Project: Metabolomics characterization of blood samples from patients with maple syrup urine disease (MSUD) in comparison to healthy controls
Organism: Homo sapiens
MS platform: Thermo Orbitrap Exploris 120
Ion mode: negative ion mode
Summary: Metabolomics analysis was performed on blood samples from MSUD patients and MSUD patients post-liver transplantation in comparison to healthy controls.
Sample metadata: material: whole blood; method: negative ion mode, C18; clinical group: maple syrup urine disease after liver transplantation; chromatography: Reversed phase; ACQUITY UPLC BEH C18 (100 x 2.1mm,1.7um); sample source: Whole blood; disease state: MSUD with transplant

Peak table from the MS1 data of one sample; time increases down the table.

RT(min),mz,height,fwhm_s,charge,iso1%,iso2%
1.18,141.0170,6.2e5,2,-,-,-
1.18,235.9660,5.9e4,5,-,-,-
1.18,159.9392,2.9e5,3,-,-,-
1.19,221.9580,7.2e5,4,-,-,-
1.19,119.0354,6.7e4,1,-,-,-
1.19,80.9168,6.9e5,6,-,-,-
1.19,78.9189,6.2e5,1,-,-,-
1.19,164.0717,3.4e5,19,-,-,-
1.19,147.9589,1.5e5,2,-,-,-
1.19,146.0346,1.0e5,7,-,-,-
1.20,117.9287,3.6e5,4,-,-,-
1.20,312.8229,6.7e4,46,-,-,-
1.20,160.9390,4.3e4,3,-,-,-
1.21,147.9588,1.6e5,3,-,-,-
1.21,100.9336,2.4e5,7,-,-,-
1.23,75.0088,1.0e5,28,-,-,-
1.23,121.0296,5.6e4,7,-,-,-
1.23,78.9189,6.5e5,1,-,-,-
1.23,159.9392,2.8e5,7,1,4,-
1.24,134.8947,1.9e5,3,-,-,-
1.24,235.9666,7.2e4,5,-,-,-
1.24,235.9663,6.9e4,4,-,-,-
1.24,234.9684,5.5e4,9,-,-,-
1.24,234.9683,4.1e4,5,-,-,-
1.25,158.9392,6.7e5,2,-,-,-
1.25,89.0244,3.9e5,3,-,-,-
1.25,410.9379,8.6e4,42,-,-,-
1.25,174.9547,2.6e5,3,-,-,-
1.27,222.9611,5.5e4,56,-,-,-
1.27,120.0316,3.6e5,2,-,-,-
1.27,66.0098,1.7e5,4,-,-,-
1.27,176.9703,1.4e5,18,-,-,-
1.28,178.9658,5.8e4,56,-,-,-
1.28,117.9287,3.8e5,7,-,-,-
1.28,147.9589,1.5e5,2,-,-,-
1.28,409.8292,4.9e4,31,-,-,-
1.28,78.9189,6.8e5,5,-,-,-
1.28,114.9341,1.7e5,4,-,-,-
1.29,80.9168,7.1e5,2,-,-,-
1.29,134.8947,1.8e5,1,-,-,-
1.29,235.9777,3.4e5,55,-,-,-
1.29,238.9688,3.0e5,64,-,-,-
1.29,174.9547,2.8e5,2,-,-,-
1.29,147.9588,1.6e5,1,-,-,-
1.29,191.9838,1.0e5,25,-,-,-
1.29,160.9391,4.8e4,9,-,-,-
1.31,120.0316,3.8e5,2,-,-,-
1.31,233.8672,1.2e5,52,-,-,-
1.31,410.8269,4.9e4,35,-,-,-
1.32,80.9168,6.9e5,5,-,-,-
1.32,217.0031,4.3e5,11,-,-,-
1.32,174.9547,2.6e5,2,-,-,-
1.32,176.9501,1.1e5,14,-,-,-
1.33,134.8947,1.6e5,2,-,-,-
1.33,235.9662,6.0e4,4,-,-,-
1.33,160.9355,7.4e5,1,-,-,-
1.33,78.9189,6.5e5,1,-,-,-
1.33,66.0098,1.7e5,4,-,-,-
1.33,166.9937,1.4e5,23,-,-,-
1.35,134.8947,1.6e5,2,-,-,-
1.35,129.0557,2.3e5,6,-,-,-
1.37,66.0098,1.7e5,4,-,-,-
1.37,191.9838,9.1e4,6,-,-,-
1.37,235.9672,5.6e4,2,-,-,-
1.37,369.9250,1.9e5,50,-,-,-
1.37,134.8947,1.5e5,4,-,-,-
1.37,235.9660,7.0e4,6,-,-,-
1.39,117.9287,3.4e5,9,-,-,-
1.39,232.8694,7.9e4,49,-,-,-
1.39,78.9189,6.4e5,4,-,-,-
1.39,100.9336,2.4e5,8,-,-,-
1.40,93.0207,2.4e5,4,-,-,-
1.40,120.0316,3.8e5,6,-,-,-
1.40,147.9589,1.6e5,5,-,-,-
1.40,176.9703,1.3e5,10,-,-,-
1.41,80.9168,6.9e5,3,-,-,-
1.41,164.0717,3.3e5,4,-,-,-
1.41,129.0557,2.5e5,2,-,-,-
1.41,175.9526,4.6e4,52,-,-,-
1.41,174.9547,2.8e5,2,-,-,-
1.41,127.0013,1.8e5,4,-,-,-
1.41,202.9874,1.0e5,20,-,-,-
1.42,158.9391,7.3e5,2,-,-,-
1.42,174.9548,2.4e5,2,-,-,-
1.42,135.0431,1.3e5,1,-,-,-
1.42,118.9269,8.8e4,16,-,-,-
1.43,371.9203,7.0e4,46,-,-,-
1.43,78.9189,7.0e5,3,-,-,-
1.43,176.9501,1.1e5,4,-,-,-
1.43,191.9838,8.9e4,3,-,-,-
1.44,412.9331,1.1e5,51,-,-,-
1.44,370.9228,2.0e5,51,-,-,-
1.45,164.0717,3.1e5,4,-,-,-
1.45,142.9249,1.1e5,3,-,-,-
1.45,413.9308,8.2e4,39,-,-,-
1.45,93.0207,2.2e5,1,-,-,-
1.46,80.9168,7.1e5,3,-,-,-
1.46,368.9272,4.6e4,52,-,-,-
1.46,236.9768,4.9e5,64,-,-,-
1.47,78.9189,6.6e5,2,-,-,-
1.47,202.9874,1.0e5,2,-,-,-
1.47,240.9685,8.9e4,59,-,-,-
1.48,142.9250,1.7e5,2,-,-,-
1.48,89.0244,3.6e5,3,-,-,-
1.48,162.9312,1.5e5,3,-,-,-
1.49,129.0557,2.9e5,5,-,-,-
1.50,176.9501,1.2e5,11,-,-,-
1.50,78.9189,6.3e5,2,-,-,-
1.51,100.9336,2.5e5,3,-,-,-
1.51,220.9602,3.7e5,58,-,-,-
1.51,162.9319,1.8e5,8,-,-,-
1.51,222.9556,1.3e5,58,-,-,-
1.51,176.9703,1.3e5,2,-,-,-
1.52,78.9189,6.7e5,1,-,-,-
1.52,120.0316,3.8e5,3,-,-,-
1.52,174.9547,3.0e5,18,-,-,-
1.52,411.9356,1.6e5,53,-,-,-
1.52,397.9199,7.4e4,33,-,-,-
1.52,117.9287,3.0e5,3,-,-,-
1.52,202.9874,1.2e5,3,-,-,-
1.52,398.9175,5.7e4,24,-,-,-
1.52,546.8850,4.3e4,30,-,-,-
1.53,356.9072,9.5e4,36,-,-,-
1.53,124.0404,4.1e4,2,-,-,-
1.53,217.0031,5.4e5,15,-,-,-
1.53,142.9250,3.8e5,3,-,-,-
1.53,166.9937,1.4e5,4,-,-,-
1.53,355.9094,7.8e4,38,-,-,-
1.54,191.9838,1.1e5,11,-,-,-
1.54,78.9189,6.7e5,4,-,-,-
1.54,162.9337,2.3e5,4,-,-,-
1.54,207.9424,5.1e4,50,-,-,-
1.55,237.9746,1.3e5,58,1,27,-
1.56,142.9250,4.5e5,2,-,-,-
1.56,174.9511,2.3e5,2,-,-,-
1.56,131.9443,8.3e4,2,-,-,-
1.56,160.9312,7.3e4,5,-,-,-
1.56,137.0357,7.2e4,2,-,-,-
1.56,80.9168,6.8e5,3,-,-,-
1.56,131.0714,1.7e5,3,-,-,-
1.56,628.7689,6.2e4,1,-,-,-
1.57,267.0735,3.3e5,1,-,-,-
1.57,248.0235,2.2e5,1,-,-,-
1.57,211.0724,1.1e5,1,-,-,-
1.57,373.2093,9.6e4,2,1,22,-
1.57,715.8007,7.3e4,1,2,53,-
1.57,178.0509,6.8e4,2,-,-,-
1.57,162.9334,3.0e5,2,-,-,-
1.57,138.0561,2.3e5,2,-,-,-
1.57,151.0513,1.6e5,1,-,-,-
1.57,159.9425,4.7e4,8,-,-,-
1.57,383.1143,4.7e4,1,-,-,-
1.58,147.0451,1.2e5,2,-,-,-
1.58,135.0434,9.2e4,2,-,-,-
1.58,354.0832,6.2e4,1,-,-,-
1.58,142.9249,5.0e5,1,-,-,-
1.58,218.0063,4.8e4,6,-,-,-
1.59,131.0714,5.9e5,2,1,7,-
1.59,118.9269,6.2e4,4,-,-,-
1.59,190.0543,4.4e5,2,-,-,-
1.59,178.0509,3.6e5,1,-,-,-
1.59,174.9511,3.2e5,1,-,-,-
1.59,165.0418,4.1e4,2,-,-,-
1.60,187.0976,2.6e5,1,-,-,-
1.60,233.0125,8.7e4,2,-,-,-
1.60,143.9156,7.5e4,5,-,-,-
1.60,235.9674,5.7e4,1,-,-,-
1.60,124.0404,4.2e4,4,-,-,-
1.60,142.9249,4.9e5,5,-,-,-
1.60,120.0316,3.9e5,20,-,-,-
1.60,162.9397,1.4e5,9,-,-,-
1.60,207.0774,5.3e4,1,-,-,-
1.60,516.9935,4.5e4,3,-,-,-
1.60,147.0452,6.5e5,1,1,10,3
1.60,225.1245,3.9e5,200,-,-,-
1.60,238.9128,3.4e5,9,-,-,-
1.60,340.0336,2.1e5,2,-,-,-
1.60,162.9312,2.0e5,9,-,-,-
1.60,255.0875,1.1e5,2,-,-,-
1.60,411.0732,9.4e4,3,-,-,-
1.60,342.0290,7.4e4,2,-,-,-
1.60,445.0916,6.4e4,1,-,-,-
1.60,418.1292,5.9e4,1,-,-,-
1.60,254.0670,5.4e4,1,-,-,-
1.60,188.0929,4.4e4,2,-,-,-
1.60,188.0023,4.1e4,2,-,-,-
1.61,341.0315,3.5e5,2,1,13,-
1.61,446.0892,1.2e5,1,-,-,-
1.61,246.0748,1.1e5,2,-,-,-
1.61,327.0160,1.1e5,2,-,-,-
1.61,185.0819,8.0e4,4,-,-,-
1.61,410.0757,6.8e4,2,-,-,-
1.61,161.9374,6.8e4,6,-,-,-
1.61,159.0663,4.3e4,5,-,-,-
1.61,177.9682,6.2e5,3,-,-,-
1.61,237.9164,9.3e4,6,-,-,-
1.61,617.7374,8.2e4,1,-,-,-
1.61,239.9127,7.8e4,4,-,-,-
1.61,160.9308,7.6e4,9,-,-,-
1.61,435.6879,7.6e4,1,-,-,-
1.61,411.1297,6.0e4,2,-,-,-
1.61,215.0925,5.7e4,5,-,-,-
1.61,186.1136,4.9e4,3,-,-,-
1.62,204.9812,3.2e5,2,1,9,-
1.62,161.0455,1.5e5,12,-,-,-
1.62,459.0503,1.5e5,1,-,-,-
1.62,219.0775,6.1e4,2,-,-,-
1.62,80.9168,7.2e5,5,-,-,-
1.62,78.9189,6.8e5,5,-,-,-
1.62,208.0615,3.9e5,2,1,9,-
1.62,281.9712,1.5e5,2,-,-,-
1.62,201.1132,1.2e5,3,-,-,-
1.62,199.0071,9.0e4,2,-,-,-
1.62,940.4310,6.7e4,2,3,91,-
1.62,826.0757,6.0e4,2,-,-,-
1.62,108.0455,4.2e4,1,-,-,-
1.63,211.0835,8.1e4,2,-,-,-
1.63,423.1522,5.0e4,3,-,-,-
1.63,174.9511,4.5e5,2,-,-,-
1.63,306.0156,4.0e5,3,1,10,-
1.63,305.0178,3.2e5,3,1,10,40
1.63,277.9763,1.8e5,2,-,-,-
1.63,85.0659,1.7e5,2,-,-,-
1.63,157.0870,1.3e5,7,-,-,-
1.63,445.1015,1.2e5,2,-,-,-
1.63,229.9811,9.6e4,3,-,-,-
1.63,172.0979,7.6e4,3,-,-,-
1.63,117.0206,5.5e4,4,-,-,-
1.63,217.1081,5.1e4,4,-,-,-
1.63,375.1660,5.0e4,2,-,-,-
1.63,291.0021,4.9e4,3,-,-,-
1.63,241.1194,4.3e4,3,-,-,-
1.64,228.9810,6.4e5,3,1,7,-
1.64,164.0354,5.2e5,2,-,-,-
1.64,376.0572,1.7e5,2,-,-,-
1.64,235.0801,1.3e5,3,-,-,-
1.64,291.9999,9.3e4,3,-,-,-
1.64,377.0548,6.2e4,2,-,-,-
1.64,197.0431,6.1e4,3,-,-,-
1.64,245.1394,5.8e4,2,-,-,-
1.64,689.3550,4.8e4,2,1,41,-
1.64,89.0244,4.4e5,9,-,-,-
1.64,281.1007,2.0e5,2,1,18,-
1.64,375.0596,1.7e5,2,-,-,-
1.64,214.0332,7.9e4,4,-,-,-
1.64,199.0976,7.1e4,5,-,-,-
1.64,941.0992,6.5e4,1,-,-,-
1.64,234.0838,5.9e4,3,-,-,-
1.64,273.1344,5.6e4,3,-,-,-
1.64,447.0963,5.3e4,2,-,-,-
1.64,484.7335,4.1e4,2,-,-,-
1.64,391.1511,2.7e5,2,1,19,-
1.64,211.0588,2.6e5,3,1,13,-
1.64,263.1038,2.4e5,2,1,17,-
1.64,243.9921,1.9e5,2,-,-,-
1.64,380.0422,1.7e5,2,-,-,-
1.64,446.0988,1.2e5,2,-,-,-
1.64,184.9911,1.0e5,2,-,-,-
1.64,450.0837,9.3e4,2,-,-,-
1.64,449.0863,9.0e4,2,-,-,-
1.64,363.0291,8.5e4,1,-,-,-
1.64,245.9943,8.3e4,2,-,-,-
1.64,355.1275,8.1e4,2,-,-,-
1.64,285.0857,7.4e4,3,-,-,-
1.64,407.1729,6.1e4,1,-,-,-
1.64,184.0979,5.8e4,2,-,-,-
1.64,520.1263,5.7e4,1,-,-,-
1.64,519.1282,4.8e4,1,-,-,-
1.64,344.1827,4.4e4,2,-,-,-
1.65,229.1558,1.7e5,2,1,10,-
1.65,165.0557,1.6e5,3,1,14,-
1.65,183.1026,1.4e5,5,-,-,-
1.65,379.0446,9.4e4,3,-,-,-
1.65,210.0772,9.0e4,2,-,-,-
1.65,244.9965,9.0e4,4,-,-,-
1.65,227.1400,7.8e4,2,-,-,-
1.65,763.3675,4.1e4,2,2,66,-
1.65,202.1085,1.9e5,2,-,-,-
1.65,201.0255,9.0e4,8,-,-,-
1.65,204.0797,7.2e4,2,-,-,-
1.65,384.1219,5.8e4,2,-,-,-
1.66,179.0574,6.5e5,2,1,9,-
1.66,105.0172,3.4e5,2,-,-,-
1.66,101.9338,3.1e5,6,-,-,-
1.66,115.9207,2.5e5,6,-,-,-
1.66,204.0666,1.7e5,2,1,14,-
1.66,261.1344,9.0e4,2,-,-,-
1.66,389.1355,7.9e4,2,-,-,-
1.66,745.8973,7.0e4,1,-,-,-
1.66,144.0455,4.3e4,3,-,-,-
1.67,215.1289,3.6e5,2,1,13,-
1.67,99.9257,8.3e4,11,-,-,-
1.67,137.0244,6.9e4,2,-,-,-
1.67,230.9969,5.2e4,2,-,-,-
1.67,174.0561,5.2e4,2,-,-,-
1.67,655.3609,4.1e4,2,2,75,-
1.67,177.9682,5.7e5,4,-,-,-
1.67,413.2407,6.2e4,2,-,-,-
1.67,171.0299,4.2e4,28,-,-,-
1.68,238.0721,4.2e5,2,1,10,-
1.68,186.0560,3.2e5,2,1,10,-
1.68,215.0020,3.1e5,2,1,9,-
1.68,104.0208,2.6e5,2,-,-,-
1.68,166.0510,2.0e5,4,-,-,-
1.68,118.9268,6.8e4,4,-,-,-
1.68,245.1296,4.8e4,2,-,-,-
1.68,172.9914,3.9e5,3,1,9,6
1.68,240.0878,5.5e4,2,-,-,-
1.68,181.0870,4.2e4,5,-,-,-
1.69,212.0023,3.5e5,2,1,9,-
1.69,218.9968,8.6e4,2,-,-,-
1.69,246.0749,6.8e4,2,-,-,-
1.69,420.1811,4.4e4,2,-,-,-
1.69,80.9168,6.7e5,4,-,-,-
1.69,89.0244,4.5e5,4,-,-,-
1.69,173.1183,1.3e5,3,-,-,-
1.69,121.0156,1.1e5,121,-,-,-
1.69,370.9228,9.7e4,9,-,-,-
1.69,234.9727,5.9e4,1,-,-,-
1.69,355.9094,4.3e4,10,-,-,-
1.69,329.1144,4.3e4,5,-,-,-
1.69,162.9339,4.0e5,22,-,-,-
1.69,145.0870,2.5e5,2,1,9,-
1.69,285.1821,1.1e5,2,-,-,-
1.69,317.1144,5.9e4,4,-,-,-
1.69,175.0976,4.8e4,2,-,-,-
1.69,271.1664,4.1e4,3,-,-,-
1.70,101.9338,4.4e5,2,-,-,-
1.70,115.9207,3.5e5,2,-,-,-
1.70,230.0129,1.5e5,2,-,-,-
1.70,411.9355,1.0e5,11,-,-,-
1.70,462.1917,6.8e4,2,-,-,-
1.70,413.9313,6.0e4,12,-,-,-
1.70,104.0208,3.1e5,2,-,-,-
1.70,134.0611,1.3e5,2,-,-,-
1.70,243.1714,1.1e5,2,-,-,-
1.70,118.9267,6.3e4,1,-,-,-
1.70,214.1449,6.2e4,2,-,-,-
1.70,356.9073,5.3e4,12,-,-,-
1.70,371.9204,4.1e4,9,-,-,-
1.71,153.0194,4.0e5,2,1,11,-
1.71,277.9763,9.9e4,2,-,-,-
1.71,188.9516,9.5e4,3,-,-,-
1.71,225.0598,8.6e4,3,-,-,-
1.71,412.9331,6.3e4,11,-,-,-
1.71,458.1604,6.2e4,2,-,-,-
1.71,206.9467,6.2e4,6,-,-,-
1.71,190.9486,5.2e4,2,-,-,-
1.71,206.9380,4.6e4,11,-,-,-
1.71,238.0775,3.8e5,1,2,26,-
1.71,470.1965,2.8e5,2,1,20,-
1.71,401.2407,9.5e4,2,-,-,-
1.71,172.0404,8.1e4,2,-,-,-
1.71,273.1708,7.9e4,2,-,-,-
1.72,229.1445,2.4e5,2,1,16,-
1.72,317.9768,1.3e5,42,-,-,-
1.72,189.1132,6.8e4,3,-,-,-
1.72,397.1504,6.1e4,3,-,-,-
1.72,268.0826,5.1e4,2,-,-,-
1.72,313.1195,2.4e5,2,1,27,-
1.72,239.0853,1.9e5,2,2,23,-
1.72,255.1139,1.7e5,2,1,17,-
1.72,225.0697,1.3e5,1,-,-,-
1.72,188.0717,9.6e4,2,-,-,-
1.72,331.1301,5.6e4,3,-,-,-
1.72,177.1286,4.5e4,1,-,-,-
1.73,203.0020,4.0e5,3,-,-,-
1.73,182.0095,1.7e5,3,-,-,-
1.73,233.8671,1.0e5,16,-,-,-
1.73,243.1238,6.6e4,11,-,-,-
1.73,284.1140,4.6e4,2,-,-,-
1.73,303.1450,4.4e4,5,-,-,-
1.73,177.9682,4.5e5,13,-,-,-
1.73,98.9392,2.6e5,5,-,-,-
1.73,434.1967,1.0e5,2,-,-,-
1.73,149.0608,1.0e5,3,-,-,-
1.73,179.8827,6.8e4,2,-,-,-
1.73,286.9324,6.7e4,2,-,-,-
1.73,299.1865,5.6e4,3,-,-,-
1.73,232.0592,5.5e4,2,-,-,-
1.73,107.0503,5.5e4,2,-,-,-
1.73,169.9927,5.3e4,4,-,-,-
1.73,245.1395,4.8e4,6,-,-,-
1.73,245.0670,4.5e4,1,-,-,-
1.73,409.8293,4.2e4,13,-,-,-
1.73,360.2391,4.2e4,2,-,-,-
1.73,312.9045,4.1e4,4,-,-,-
1.73,207.0121,2.0e5,2,1,14,-
1.73,639.3436,2.0e5,2,1,33,-
1.73,115.0765,1.4e5,6,-,-,-
1.73,385.1691,1.3e5,2,-,-,-
1.73,185.0819,1.0e5,4,-,-,-
1.73,271.9847,9.5e4,2,-,-,-
1.73,188.0065,6.5e4,2,-,-,-
1.73,397.9199,6.1e4,11,-,-,-
1.73,340.9404,4.6e4,1,-,-,-
1.74,460.1761,5.2e5,2,1,20,-
1.74,641.0908,8.1e4,39,-,-,-
1.74,511.3502,5.6e4,3,-,-,-
1.74,613.2719,4.7e4,2,-,-,-
